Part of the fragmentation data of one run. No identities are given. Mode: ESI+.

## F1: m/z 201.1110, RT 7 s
ProductMz	norm. int.
111.0877	0.34
129.0754	1.00
147.1754	0.07
153.1772	0.02
155.0875	0.02
157.0863	0.02
165.2059	0.03
168.9726	0.16
173.0722	0.04
183.1036	0.93

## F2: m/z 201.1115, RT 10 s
ProductMz	norm. int.
101.0632	0.03
111.0926	0.30
129.0546	0.97
147.0493	0.07
155.0639	0.02
165.1215	0.02
169.0447	0.13
173.0211	0.06
183.1032	1.00

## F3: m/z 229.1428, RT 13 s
ProductMz	norm. int.
83.1124	0.05
111.0890	0.07
129.1029	0.37
141.1003	0.05
147.0621	0.47
193.0777	0.12
197.0457	0.03
211.1165	1.00

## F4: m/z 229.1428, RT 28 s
ProductMz	norm. int.
111.1287	0.08
129.1022	0.35
147.1143	0.43
193.1690	0.13
197.0893	0.03
211.1671	1.00

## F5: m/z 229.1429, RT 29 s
ProductMz	norm. int.
111.1041	0.06
129.1017	0.35
141.1338	0.04
147.1037	0.41
193.1318	0.13
211.1337	1.00

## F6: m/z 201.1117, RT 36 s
ProductMz	norm. int.
111.0984	0.29
129.1035	1.00
147.1165	0.07
154.9984	0.03
165.1081	0.02
169.0384	0.15
173.0025	0.04
183.1007	1.00

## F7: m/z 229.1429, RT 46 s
ProductMz	norm. int.
111.1172	0.07
129.1037	0.38
141.0829	0.04
147.0723	0.45
193.1435	0.10
197.1148	0.03
211.1345	1.00

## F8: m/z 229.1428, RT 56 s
ProductMz	norm. int.
83.1145	0.05
111.1100	0.07
129.1028	0.34
141.1324	0.04
147.0731	0.40
193.1302	0.11
197.0954	0.02
211.1571	1.00

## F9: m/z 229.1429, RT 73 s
ProductMz	norm. int.
83.1190	0.04
111.0883	0.07
129.1027	0.36
141.1025	0.05
147.0870	0.43
193.1216	0.13
211.1469	1.00

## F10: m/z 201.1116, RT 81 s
ProductMz	norm. int.
111.1201	0.31
129.1036	1.00
147.0907	0.07
155.1415	0.03
157.0016	0.02
165.1715	0.03
169.0390	0.15
173.0534	0.02
183.1216	0.97

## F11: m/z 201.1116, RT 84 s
ProductMz	norm. int.
101.0964	0.04
111.0786	0.30
129.0554	1.00
147.1503	0.07
165.1936	0.02
169.0068	0.14
173.0863	0.02
183.0977	0.93

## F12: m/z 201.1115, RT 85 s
ProductMz	norm. int.
101.0880	0.04
111.0821	0.30
129.0681	1.00
147.0710	0.07
153.1201	0.02
155.0337	0.04
165.0969	0.02
168.9990	0.14
173.0413	0.03
183.0646	0.96

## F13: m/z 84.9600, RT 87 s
ProductMz	norm. int.
59.0111	0.25
67.0829	1.00
68.1017	0.02
71.0589	0.68
72.9892	0.04

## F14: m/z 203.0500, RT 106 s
ProductMz	norm. int.
81.0030	0.04
83.0243	0.04
112.1496	0.13
129.1716	1.00
143.0893	0.18
157.0513	0.02
185.0298	0.04

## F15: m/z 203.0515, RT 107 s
ProductMz	norm. int.
81.0672	0.05
83.0364	0.06
129.1553	1.00
143.0250	0.30
184.9934	0.05

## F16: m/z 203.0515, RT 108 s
ProductMz	norm. int.
83.0000	0.08
113.0887	0.02
129.1530	1.00
143.0233	0.42
185.0867	0.11

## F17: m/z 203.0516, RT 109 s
ProductMz	norm. int.
83.0530	0.02
99.1101	0.03
130.1682	0.03
142.9882	1.00
159.1204	0.05
175.0846	0.03
185.0514	0.10
186.0819	0.04

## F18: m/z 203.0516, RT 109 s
ProductMz	norm. int.
112.0985	0.05
113.1249	0.05
129.1322	0.40
143.0391	1.00
157.9496	0.03
185.0963	0.14

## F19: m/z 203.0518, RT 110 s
ProductMz	norm. int.
83.1196	0.07
113.0393	0.04
143.0282	1.00
185.0087	0.30
186.1817	0.06

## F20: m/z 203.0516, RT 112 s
ProductMz	norm. int.
88.0929	0.04
113.0455	0.12
129.1363	0.30
142.9554	1.00
146.1839	0.03
157.1308	0.03
159.0651	0.04
160.1722	0.02
185.1274	0.48
194.0969	0.03

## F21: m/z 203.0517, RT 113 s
ProductMz	norm. int.
83.1147	0.08
88.0864	0.12
90.0623	0.02
113.0836	0.18
143.1204	1.00
159.9354	0.08
185.0806	0.24

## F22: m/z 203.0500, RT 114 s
ProductMz	norm. int.
83.1062	0.10
88.0809	0.11
117.0574	0.12
143.0795	1.00
146.0641	0.03
185.1119	0.41
185.9274	0.27

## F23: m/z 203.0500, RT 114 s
ProductMz	norm. int.
88.0450	0.54
105.1087	0.17
113.0860	0.12
143.0403	1.00
157.1054	0.06
159.0171	0.07
160.0598	0.13
175.1611	0.10
185.0763	0.36
186.0445	0.30

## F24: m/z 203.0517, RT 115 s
ProductMz	norm. int.
83.0341	0.11
88.0729	0.25
105.0827	0.09
129.1000	0.10
143.0124	1.00
158.0188	0.09
160.0248	0.66
175.0568	0.15
185.1001	0.25
186.1053	0.26

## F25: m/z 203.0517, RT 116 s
ProductMz	norm. int.
88.0424	0.83
116.1419	0.71
133.1624	0.32
143.0776	1.00
158.1646	0.90
159.0952	0.15
160.0843	0.17
172.2019	0.19
185.1649	0.61
185.9890	0.33

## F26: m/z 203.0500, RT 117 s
ProductMz	norm. int.
81.0797	0.04
105.1027	0.07
115.1455	0.28
116.0906	0.88
142.9949	0.37
158.1776	1.00
159.8163	0.09
172.1062	0.98
185.0846	0.12
186.1684	0.05

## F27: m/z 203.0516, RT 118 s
ProductMz	norm. int.
116.1235	0.62
133.1152	0.39
143.0201	0.21
158.1204	0.72
159.0592	0.02
160.1306	0.03
172.1149	1.00
185.2191	0.19
186.1516	0.08

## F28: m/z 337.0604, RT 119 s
ProductMz	norm. int.
175.0739	0.22
203.0968	1.00
204.0494	0.68
217.1135	0.59
221.0934	0.11
233.1194	0.19
247.1437	0.87
279.1632	0.62
291.1421	0.13
293.1697	0.11

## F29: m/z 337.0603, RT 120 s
ProductMz	norm. int.
175.1128	0.24
203.0959	0.99
204.0258	0.74
217.0872	0.67
221.0902	0.13
233.0904	0.21
247.1197	1.00
279.1453	0.63
291.1360	0.16
293.1576	0.12

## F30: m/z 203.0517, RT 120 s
ProductMz	norm. int.
100.1174	0.37
115.1178	0.20
116.0828	0.59
126.1528	0.13
133.0561	0.47
143.0890	0.71
158.1402	0.53
172.0978	1.00
185.1022	0.66
186.0907	0.11

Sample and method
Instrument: LTQ Orbitrap Velos (Thermo Scientific)
Run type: pooled QC
Project: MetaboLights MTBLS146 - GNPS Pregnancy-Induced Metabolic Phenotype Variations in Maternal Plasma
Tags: Homo sapiens
